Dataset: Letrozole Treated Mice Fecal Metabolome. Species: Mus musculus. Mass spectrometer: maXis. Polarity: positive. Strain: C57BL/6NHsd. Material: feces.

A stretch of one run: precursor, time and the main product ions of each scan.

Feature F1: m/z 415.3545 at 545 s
151.0723 999
152.0753 81
165.0856 66
173.0890 32
176.0785 71
177.0872 150
191.1019 237
205.1200 68

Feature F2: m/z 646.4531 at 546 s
99.0758 63
115.0737 111
117.0866 135
125.1262 42
131.0652 36
157.1011 59
166.0886 41
175.1418 50
182.0848 37
206.1065 37
233.1740 134
234.1811 49
255.1600 37
273.2074 47
279.2348 74
291.2090 54
297.2232 49
313.1955 55
317.2146 40
337.1020 999
338.1085 52
365.1322 69
365.2265 39
371.2296 45
372.2285 40
376.2410 40
420.2787 48
432.0355 42
448.3170 34
469.3110 43
504.3152 42
522.3659 35
564.3554 43
586.4547 36
622.4338 39
644.4799 37

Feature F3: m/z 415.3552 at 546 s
95.0766 31
123.0735 41
151.0712 999
152.0759 55
163.1042 39
176.0776 51
177.0847 105
191.1059 260

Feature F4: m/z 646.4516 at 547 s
99.0815 33
108.0823 40
117.0859 70
149.0554 42
157.1159 127
173.1113 32
175.0924 51
175.1308 74
233.1690 118
234.1785 63
244.8450 34
261.0782 35
277.2213 33
279.2267 32
337.1014 999
337.2523 36
349.2611 44
351.1836 43
351.6995 47
365.1341 38
367.2457 44
371.2359 62
372.2241 46
376.3224 33
400.7452 36
407.2953 40
429.2678 41
444.4423 31
446.2880 50
447.2903 39
489.2856 32
541.3505 45
621.4205 40
634.4631 39
643.4721 47
644.5061 39

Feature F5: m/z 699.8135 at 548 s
89.0631 76
108.0816 43
115.0746 48
117.0888 89
131.0692 43
151.0958 44
155.1081 60
157.1154 86
175.1283 221
177.1071 76
215.1386 92
217.1762 67
233.1724 130
235.1116 43
277.8366 53
279.1758 43
291.2135 96
292.2145 44
293.1573 44
296.8635 60
317.2083 48
327.1957 92
337.1005 999
338.1046 405
402.2430 43
445.3246 50
450.7900 44
456.2964 51
463.3649 68
466.3323 45
492.3284 45
625.3795 47
665.4554 51
692.4800 43
695.4481 49
697.3980 43

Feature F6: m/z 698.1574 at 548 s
99.0736 49
100.0783 45
117.0899 180
118.0910 54
133.0801 141
147.0911 51
157.1207 98
159.1242 48
163.0688 97
173.1107 42
175.1270 202
178.1325 45
184.1165 51
192.1535 44
239.1419 64
246.1480 55
271.1522 48
281.1494 43
319.1810 44
322.2158 46
337.1024 999
338.1066 195
355.2752 46
366.1334 72
381.1065 67
391.2441 45
405.2348 44
463.2815 45
490.3084 49
502.3315 46
509.3278 45
607.3718 52
621.4007 55
651.4033 55
695.5131 59
696.4897 44

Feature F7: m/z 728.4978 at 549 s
101.0886 110
108.0816 97
115.0709 319
117.0892 234
133.0864 93
158.0928 92
175.1306 511
176.1343 113
186.1178 306
192.1572 93
205.1401 128
206.1393 114
215.1434 202
223.1392 166
233.1736 248
244.1673 110
261.1726 105
273.1828 119
291.2128 166
337.1105 279
339.2896 93
353.1990 93
356.2281 109
365.1369 999
366.1483 233
403.7259 97
429.2807 121
439.3188 95
447.2899 296
487.3242 112
505.3295 304
563.3709 142
719.4882 116
726.0150 207
726.5208 161
728.4980 629

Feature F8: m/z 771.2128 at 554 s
105.0493 115
115.0679 136
117.0854 313
133.0798 121
135.0948 106
147.0979 126
157.0991 95
157.1226 473
158.1206 241
161.1136 97
175.1299 999
215.1634 166
221.1465 111
232.1296 128
233.1728 351
255.1832 116
291.2162 104
337.1028 418
338.1042 113
351.2531 93
385.2460 134
393.2046 109
407.2932 180
465.3355 116
476.8447 101
477.8593 103
492.6633 97
507.3498 109
531.8201 99
581.4070 116
606.4109 109
629.4793 114
637.3977 97
640.9362 122
710.5046 144
725.4698 130

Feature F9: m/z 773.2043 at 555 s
99.0763 149
101.0900 152
117.0859 429
131.0643 133
133.0829 429
137.1038 111
157.1197 215
159.1354 123
175.1312 999
176.1388 200
177.1089 219
184.0760 222
189.1012 103
191.1253 163
197.1093 118
205.1467 161
215.1618 141
221.1427 161
233.1738 543
239.1416 101
249.1693 193
291.2122 176
293.1810 119
337.1047 198
338.1045 162
342.2116 104
373.2204 101
392.2440 103
407.2885 101
411.2545 145
429.2765 130
454.3304 105
455.3632 101
462.7802 118
706.4760 110
770.5588 110

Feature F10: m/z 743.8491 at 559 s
89.0547 141
99.0748 177
108.0797 87
115.0727 165
116.0717 84
117.0863 999
133.0815 388
135.0968 103
157.1191 116
175.1281 449
177.1028 122
184.0683 151
231.1567 122
233.1780 157
244.1534 86
255.1523 123
291.2168 248
292.2030 99
337.1023 219
349.2549 125
354.2232 94
355.2305 84
362.2200 123
365.1331 179
372.4586 111
415.2478 83
479.2726 89
537.3246 96
551.8762 93
584.3420 99
605.5466 190
606.5667 90
648.4504 105
651.4267 88
697.4349 91
741.4557 91

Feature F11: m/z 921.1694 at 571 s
87.0413 349
99.0761 374
115.0731 349
117.0855 573
118.0914 236
157.1156 672
159.1335 555
173.1176 283
175.1285 309
186.1280 253
204.1575 363
215.1425 405
227.1515 243
233.1718 999
238.1441 253
239.1448 323
251.1818 414
255.1659 285
279.1825 304
279.7166 316
295.8258 341
297.1796 566
302.1978 253
331.2229 271
340.2451 325
407.3043 246
409.2776 241
555.3988 407
592.4246 255
605.4665 264
662.4706 318
725.4679 365
905.0858 274
915.6263 239
919.5967 332
921.1760 695

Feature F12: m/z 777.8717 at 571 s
99.0753 256
117.0873 217
118.0919 193
133.0838 87
157.1215 124
158.1235 119
175.1335 221
191.1189 91
206.1373 82
208.1436 72
233.1735 262
238.1399 69
289.1885 75
291.2073 80
297.1910 132
333.7036 78
337.1015 999
338.1074 108
371.2159 92
392.2985 72
406.2528 66
421.2186 70
443.2857 87
453.0151 67
463.3124 253
510.2973 78
531.3991 71
558.4150 82
577.3916 78
590.4080 69
598.4246 73
633.9283 72
666.4759 95
692.4626 111
727.4518 91
770.2017 80
